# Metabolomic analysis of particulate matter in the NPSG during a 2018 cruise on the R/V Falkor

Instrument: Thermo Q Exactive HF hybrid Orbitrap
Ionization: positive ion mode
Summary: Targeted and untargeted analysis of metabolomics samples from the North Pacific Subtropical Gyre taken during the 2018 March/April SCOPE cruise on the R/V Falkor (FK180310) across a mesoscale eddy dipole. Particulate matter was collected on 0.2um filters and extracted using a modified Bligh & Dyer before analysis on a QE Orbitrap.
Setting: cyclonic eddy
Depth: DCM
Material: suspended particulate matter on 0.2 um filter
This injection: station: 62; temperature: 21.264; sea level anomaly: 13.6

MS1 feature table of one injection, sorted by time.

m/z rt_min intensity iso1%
140.997 14.20 4.4e4 -
350.181 14.22 4.5e4 -
202.108 14.22 3.8e4 -
128.954 14.25 2.9e5 -
261.133 14.28 5.3e4 -
287.149 14.28 4.2e4 -
94.546 14.30 2.4e5 -
277.199 14.30 4.5e4 -
91.030 14.31 4.3e4 -
223.987 14.37 4.0e4 -
297.170 14.39 4.1e4 -
112.062 14.40 4.8e4 -
129.091 14.42 6.9e4 -
131.070 14.43 7.2e4 -
95.050 14.43 7.1e4 -
94.546 14.45 2.3e5 -
436.254 14.45 4.9e4 -
141.014 14.45 4.1e4 -
212.212 14.45 3.9e4 -
62.982 14.47 5.0e4 -
360.238 14.47 4.6e4 -
116.071 14.48 1.1e5 -
366.212 14.48 4.6e4 -
437.997 14.48 4.2e4 -
106.066 14.48 4.2e4 -
350.181 14.50 4.7e4 -
166.071 14.51 1.9e5 -
179.054 14.51 9.2e4 -
406.243 14.51 5.1e4 -
153.127 14.51 4.5e4 -
126.091 14.51 4.3e4 -
154.005 14.51 4.1e4 -
94.546 14.53 2.3e5 -
140.107 14.53 4.9e4 -
143.070 14.53 4.7e4 -
226.144 14.53 4.2e4 -
360.202 14.53 4.2e4 -
271.190 14.53 3.9e4 -
123.117 14.54 1.5e5 -
104.082 14.54 9.9e4 -
324.202 14.54 9.4e4 -
215.164 14.54 9.0e4 -
167.143 14.54 4.7e4 -
279.159 14.54 4.5e4 -
285.030 14.54 4.3e4 -
207.138 14.54 4.0e4 -
199.180 14.54 3.8e4 -
181.122 14.56 1.8e5 -
232.154 14.56 7.3e4 -
228.123 14.56 7.1e4 -
98.069 14.56 5.5e4 -
382.243 14.56 5.5e4 -
374.217 14.56 5.3e4 -
177.091 14.56 4.9e4 -
229.107 14.56 4.8e4 -
241.004 14.56 4.5e4 -
332.170 14.56 4.4e4 -
390.212 14.56 4.2e4 -
175.112 14.56 4.0e4 -
287.149 14.56 3.8e4 -
95.050 14.57 7.8e4 -
133.097 14.57 6.0e4 -
231.116 14.57 4.7e4 -
295.190 14.57 4.2e4 -
207.102 14.62 4.3e4 -
228.159 14.65 5.2e4 -
290.269 14.66 4.0e4 -
62.982 14.68 7.3e4 -
149.133 14.70 4.5e4 -
292.139 14.70 4.1e4 -
350.217 14.71 8.6e4 -
223.987 14.71 4.6e4 -
139.087 14.71 3.9e4 -
95.049 14.73 7.4e4 -
304.212 14.73 4.5e4 -
126.103 14.74 2.4e5 -
272.970 14.74 1.4e5 -
223.945 14.74 1.4e5 -
140.082 14.74 1.2e5 -
103.087 14.74 1.2e5 -
112.087 14.74 8.9e4 -
117.102 14.74 6.4e4 -
152.082 14.74 5.8e4 -
225.148 14.74 4.6e4 -
136.087 14.74 4.4e4 -
240.957 14.74 4.4e4 -
272.149 14.77 4.3e4 -
298.947 14.77 3.8e4 -
214.144 14.79 5.2e4 -
153.102 14.79 4.8e4 -
285.030 14.79 4.1e4 -
63.064 14.82 1.1e5 -
315.180 14.85 4.4e4 -
143.004 14.85 4.1e4 -
184.105 14.85 3.8e4 -
94.546 14.87 2.4e5 -
95.050 14.87 8.4e4 -
418.243 14.87 5.0e4 -
143.067 14.87 4.7e4 -
266.160 14.87 4.7e4 -
202.108 14.87 4.6e4 -
207.138 14.87 4.5e4 -
231.123 14.87 4.3e4 -
261.133 14.87 4.0e4 -
286.165 14.87 4.0e4 -
192.138 14.87 4.0e4 -
306.191 14.88 1.2e5 -
346.222 14.88 7.5e4 -
160.097 14.88 4.0e4 -
191.107 14.88 4.0e4 -
318.155 14.88 3.9e4 -
275.149 14.88 3.9e4 -
140.021 14.90 2.3e5 -
212.212 14.90 5.3e4 -
228.159 14.90 4.6e4 -
272.185 14.90 4.2e4 -
174.113 14.91 7.5e4 -
127.112 14.91 4.7e4 -
294.155 14.91 4.0e4 -
141.139 14.93 4.8e4 -
408.259 14.93 4.3e4 -
140.015 14.93 4.2e4 -
183.078 14.94 5.3e4 -
332.170 14.94 3.9e4 -
94.546 14.96 2.3e5 -
287.149 14.96 4.2e4 -
226.107 14.96 4.0e4 -
126.103 14.97 2.1e5 -
109.076 14.97 1.3e5 -
122.071 14.97 1.1e5 -
290.269 14.97 4.1e4 -
167.071 15.00 5.2e4 -
272.149 15.02 4.5e4 -
251.164 15.02 4.0e4 -
84.081 15.02 3.8e4 -
184.181 15.05 5.1e4 -
249.185 15.06 3.9e4 -
126.041 15.08 1.6e5 -
85.065 15.08 5.7e4 -
285.030 15.08 4.2e4 -
95.049 15.09 7.6e4 -
117.102 15.09 4.0e4 -
94.546 15.11 2.4e5 -
304.212 15.11 3.8e4 -
226.144 15.12 4.8e4 -
154.005 15.17 4.0e4 -
158.165 15.19 4.4e4 -
261.133 15.19 4.2e4 -
140.107 15.20 4.5e4 -
116.118 15.20 4.4e4 -
95.049 15.23 7.1e4 -
278.211 15.23 4.7e4 -
143.107 15.23 3.9e4 -
394.244 15.25 4.4e4 -
223.096 15.25 4.3e4 -
160.012 15.25 4.1e4 -
408.259 15.25 3.9e4 -
390.248 15.25 3.8e4 -
94.546 15.26 2.9e5 -
123.007 15.26 1.8e5 -
272.970 15.26 1.7e5 -
167.047 15.26 1.3e5 -
130.098 15.26 1.2e5 -
102.067 15.26 6.1e4 -
184.057 15.26 4.3e4 -
115.557 15.26 4.1e4 -
216.123 15.26 3.8e4 -
112.062 15.28 4.6e4 -
335.189 15.28 3.9e4 -
167.071 15.28 3.9e4 -
112.084 15.29 4.7e4 -
231.116 15.31 4.7e4 -
179.143 15.31 4.2e4 -
272.149 15.32 4.4e4 -
119.069 15.32 3.8e4 -
94.546 15.34 2.2e5 -
165.127 15.34 5.2e4 -
149.133 15.34 4.2e4 -
297.170 15.35 4.7e4 -
360.238 15.35 3.9e4 -
229.107 15.37 5.0e4 -
338.217 15.37 4.6e4 -
160.097 15.37 4.1e4 -
364.233 15.38 1.0e5 -
316.175 15.38 5.8e4 -
352.233 15.38 4.8e4 -
141.014 15.38 4.4e4 -
336.202 15.40 2.1e5 -
390.212 15.40 4.7e4 -
173.081 15.40 4.7e4 -
192.138 15.40 4.6e4 -
366.212 15.40 4.1e4 -
153.102 15.40 4.1e4 -
292.139 15.40 4.0e4 -
410.238 15.41 4.1e4 -
96.958 15.43 2.3e5 -
102.067 15.43 9.9e4 -
112.051 15.44 5.2e4 -
83.015 15.47 1.6e5 -
224.128 15.47 4.5e4 -
